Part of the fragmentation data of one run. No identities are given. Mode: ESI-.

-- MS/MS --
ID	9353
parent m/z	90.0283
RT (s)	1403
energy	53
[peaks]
55.2440 43,
72.0177 55,
76.2128 68,
90.0285 999

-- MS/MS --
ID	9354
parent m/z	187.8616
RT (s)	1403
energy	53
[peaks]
52.0711 310,
61.0552 344,
61.9882 999,
141.8693 676,
159.8799 613

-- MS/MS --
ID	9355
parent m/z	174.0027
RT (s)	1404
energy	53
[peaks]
53.5115 62,
55.2552 62,
61.9883 999,
67.5723 53,
87.8711 56,
91.9760 61,
98.3385 63,
166.5875 74

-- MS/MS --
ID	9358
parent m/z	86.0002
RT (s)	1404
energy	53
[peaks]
54.0164 668,
86.0003 999

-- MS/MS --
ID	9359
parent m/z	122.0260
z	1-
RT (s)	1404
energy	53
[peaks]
60.9900 323,
61.9882 417,
70.0231 364,
74.9978 344,
84.9002 313,
94.0304 633,
108.9998 377,
122.0263 999

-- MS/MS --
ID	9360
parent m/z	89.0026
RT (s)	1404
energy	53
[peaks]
71.0140 999,
87.0093 555

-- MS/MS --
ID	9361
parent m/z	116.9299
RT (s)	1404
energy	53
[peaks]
71.0506 413,
73.0299 379,
99.9267 999,
116.9298 874

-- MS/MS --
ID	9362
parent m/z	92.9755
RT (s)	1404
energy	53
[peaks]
51.1950 860,
56.2195 900,
58.7793 907,
62.5740 920,
65.0144 999,
68.2166 870

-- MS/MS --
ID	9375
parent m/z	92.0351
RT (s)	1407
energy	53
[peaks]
68.6681 64,
75.3136 73,
86.5807 77,
92.0351 999

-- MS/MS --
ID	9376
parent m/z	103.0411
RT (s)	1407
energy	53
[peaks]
57.0344 649,
59.0137 999,
73.0297 410,
87.9254 353,
103.0413 968

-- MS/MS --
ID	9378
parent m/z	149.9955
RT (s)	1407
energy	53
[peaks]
81.1209 823,
91.7079 811,
93.7928 965,
104.9473 995,
133.5955 999

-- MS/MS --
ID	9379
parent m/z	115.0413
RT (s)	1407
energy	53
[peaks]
63.0161 908,
71.2511 826,
81.8482 994,
91.3895 999

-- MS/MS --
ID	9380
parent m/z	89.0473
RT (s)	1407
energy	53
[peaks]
71.0139 999,
87.0095 702

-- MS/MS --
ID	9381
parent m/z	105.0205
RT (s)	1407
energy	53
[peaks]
54.6105 573,
59.0139 999,
61.7270 641,
77.3694 709

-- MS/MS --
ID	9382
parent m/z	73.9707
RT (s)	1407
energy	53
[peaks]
57.5045 795,
70.0208 999

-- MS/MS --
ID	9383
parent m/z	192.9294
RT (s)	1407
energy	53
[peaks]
52.2681 894,
61.4696 845,
64.4231 951,
75.5368 877,
83.9495 950,
108.0956 929,
148.1972 966,
186.1285 999

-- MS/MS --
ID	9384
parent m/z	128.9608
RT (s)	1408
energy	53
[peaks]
84.9438 999,
99.8577 757,
120.1535 764,
122.0232 793

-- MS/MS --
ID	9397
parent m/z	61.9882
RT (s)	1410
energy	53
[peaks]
61.9883 999

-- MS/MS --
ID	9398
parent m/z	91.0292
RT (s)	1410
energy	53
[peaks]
85.9122 256,
91.0294 999

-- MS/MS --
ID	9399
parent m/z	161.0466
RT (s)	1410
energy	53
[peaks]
59.0135 842,
66.0467 628,
70.9720 733,
73.0297 999

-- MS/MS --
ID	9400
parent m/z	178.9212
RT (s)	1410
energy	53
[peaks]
50.5255 483,
54.7525 516,
57.9755 999,
75.3458 556,
80.3790 590,
88.5089 679,
92.9424 627,
100.2186 627,
124.0340 651,
125.7553 670,
128.2063 644

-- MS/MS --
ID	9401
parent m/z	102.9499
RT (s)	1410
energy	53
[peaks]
57.0343 470,
59.0136 999,
73.0294 344,
87.9260 336

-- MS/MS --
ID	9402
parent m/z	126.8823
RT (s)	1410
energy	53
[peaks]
50.7737 169,
53.2590 209,
54.5336 210,
65.1826 212,
65.8173 233,
70.3285 212,
71.1433 250,
82.9466 999,
89.6749 226,
92.3132 239,
94.7406 256,
98.1475 242,
101.0644 247

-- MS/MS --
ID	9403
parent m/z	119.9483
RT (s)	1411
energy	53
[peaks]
57.1746 188,
61.9883 999,
65.0883 183,
70.2975 211,
99.5228 226

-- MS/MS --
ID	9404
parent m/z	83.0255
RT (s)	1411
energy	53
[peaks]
51.2355 560,
55.5695 490,
57.2662 511,
68.3928 597,
83.0257 999

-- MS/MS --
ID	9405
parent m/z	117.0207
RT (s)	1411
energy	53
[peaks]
70.9658 405,
91.9752 874,
99.9268 999

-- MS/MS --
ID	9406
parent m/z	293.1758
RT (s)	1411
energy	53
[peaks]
82.6534 802,
90.2071 746,
91.9752 999,
109.9000 768,
233.5638 925

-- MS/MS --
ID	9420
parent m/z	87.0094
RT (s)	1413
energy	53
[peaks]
55.0251 195,
78.1996 227,
87.0094 999

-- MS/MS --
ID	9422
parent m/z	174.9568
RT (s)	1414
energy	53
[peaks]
57.0617 131,
61.9883 175,
71.9238 146,
83.8854 164,
90.9721 586,
118.9676 947,
146.9623 999

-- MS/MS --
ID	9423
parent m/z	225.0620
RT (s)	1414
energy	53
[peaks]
58.4630 778,
79.2900 865,
83.8882 962,
100.4224 905,
168.1088 874,
209.7661 999

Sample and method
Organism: Rattus norvegicus
Acquired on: Thermo Q Exactive Orbitrap
Preparation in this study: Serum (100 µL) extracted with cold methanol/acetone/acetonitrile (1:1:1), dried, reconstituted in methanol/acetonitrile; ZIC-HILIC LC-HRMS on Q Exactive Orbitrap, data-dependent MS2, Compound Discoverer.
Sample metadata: time: 3 weeks treatment; material: serum; treatment: fluoxetine; dose: 15 mg/kg/day; health: control (group housed)
Data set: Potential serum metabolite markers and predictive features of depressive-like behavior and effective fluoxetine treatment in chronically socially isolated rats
